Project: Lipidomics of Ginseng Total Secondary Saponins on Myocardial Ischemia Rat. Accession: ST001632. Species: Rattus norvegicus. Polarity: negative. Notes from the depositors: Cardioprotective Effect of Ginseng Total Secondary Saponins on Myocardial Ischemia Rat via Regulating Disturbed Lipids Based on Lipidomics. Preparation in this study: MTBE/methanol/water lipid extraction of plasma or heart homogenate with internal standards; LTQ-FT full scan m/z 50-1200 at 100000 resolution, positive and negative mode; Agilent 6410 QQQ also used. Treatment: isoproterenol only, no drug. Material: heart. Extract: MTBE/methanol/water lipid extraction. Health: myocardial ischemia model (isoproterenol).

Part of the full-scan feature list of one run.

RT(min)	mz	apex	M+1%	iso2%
3.31	723.503	1.2e4	46	-
3.31	740.493	5.5e3	-	-
3.40	904.575	3.4e3	-	-
3.42	853.578	7.5e3	-	-
3.42	826.558	3.9e3	-	-
3.50	949.673	1.3e4	33	-
3.77	740.494	1.8e3	-	-
3.81	867.294	1.4e4	45	-
3.88	721.236	4.8e3	-	-
4.22	837.591	2.0e3	-	-
4.33	949.672	1.9e3	-	-
4.83	724.507	1.8e3	-	-
4.83	949.673	1.6e3	-	-
5.08	713.474	1.5e3	-	-
5.21	949.674	1.4e3	-	-
5.32	659.235	6.2e3	-	-
5.45	853.578	2.0e3	-	-
5.48	740.493	1.9e3	-	-
5.57	724.506	1.4e3	-	-
5.79	842.248	6.7e3	44	-
5.85	949.672	2.3e3	-	-
6.01	810.221	4.2e3	-	-
6.14	764.179	2.2e3	-	-
6.16	741.497	1.7e3	-	-
6.17	949.672	2.0e3	-	-
6.39	766.195	4.4e3	-	-
6.43	509.337	2.6e3	-	-
6.52	575.240	2.6e3	-	-
6.59	602.248	2.9e3	-	-
6.61	1056.740	9.8e3	71	-
6.61	601.318	9.9e2	-	-
6.63	683.258	1.2e4	33	-
6.63	649.255	5.7e3	-	-
6.63	751.245	3.2e3	-	-
6.63	759.362	1.4e3	-	-
6.67	895.188	1.8e3	-	-
6.68	625.255	6.9e3	-	-
6.68	735.172	2.1e3	-	-
6.68	623.225	1.7e3	-	-
6.72	601.231	3.6e3	-	-
6.72	601.294	1.4e3	-	-
6.72	601.306	1.1e3	-	-
6.76	626.259	2.4e3	-	-
6.76	601.212	1.1e3	-	-
6.76	715.297	1.1e3	-	-
6.78	512.300	6.9e3	-	-
6.78	759.213	6.1e3	-	-
6.78	627.252	3.2e3	-	-
6.78	827.201	3.1e3	-	-
6.78	829.560	2.3e3	-	-
6.78	601.275	1.9e3	-	-
6.78	601.222	1.6e3	-	-
6.78	601.205	1.4e3	-	-
6.79	975.660	8.9e3	56	-
6.79	1088.747	5.3e3	77	-
6.79	727.336	3.2e3	-	-
6.79	685.207	2.9e3	-	-
6.85	625.243	2.6e3	-	-
6.85	601.281	1.8e3	-	-
6.85	623.225	1.1e3	-	-
6.87	708.214	2.3e3	-	-
6.87	639.211	1.5e3	-	-
6.87	601.312	1.2e3	-	-
6.87	601.175	7.8e2	-	-
6.88	734.169	4.7e3	-	-
6.90	736.287	4.0e3	-	-
6.90	602.248	2.1e3	-	-
6.90	609.222	1.9e3	-	-
6.92	654.303	5.1e3	-	-
6.94	587.240	6.2e3	-	-
6.94	474.264	3.0e3	-	-
6.96	498.262	8.2e3	-	-
6.96	712.287	4.1e3	-	-
6.96	805.411	3.8e3	-	-
6.98	512.300	1.3e4	25	-
6.98	610.315	4.5e3	-	-
6.99	562.316	1.4e4	26	-
6.99	566.251	8.9e3	-	-
7.01	904.575	4.9e3	65	-
7.01	800.156	3.4e3	-	-
7.01	630.303	3.4e3	-	-
7.01	663.291	2.1e3	-	-
7.03	731.264	9.5e3	-	-
7.03	918.495	3.3e3	-	-
7.05	1100.766	8.5e3	-	-
7.05	711.276	8.2e3	-	-
7.05	522.263	7.2e3	-	-
7.07	987.681	9.6e3	36	-
7.07	742.500	3.6e3	-	-
7.07	940.646	3.2e3	-	-
7.08	838.593	1.7e3	-	-
7.08	619.046	1.4e3	158	-
7.10	823.252	6.9e3	-	-
7.10	704.266	5.1e3	-	-
7.10	663.295	4.0e3	-	-
7.10	749.247	2.8e3	-	-
7.10	891.239	2.7e3	-	-
7.14	966.663	1.1e4	44	-
7.14	636.255	8.4e3	-	-
7.14	939.643	6.2e3	-	-
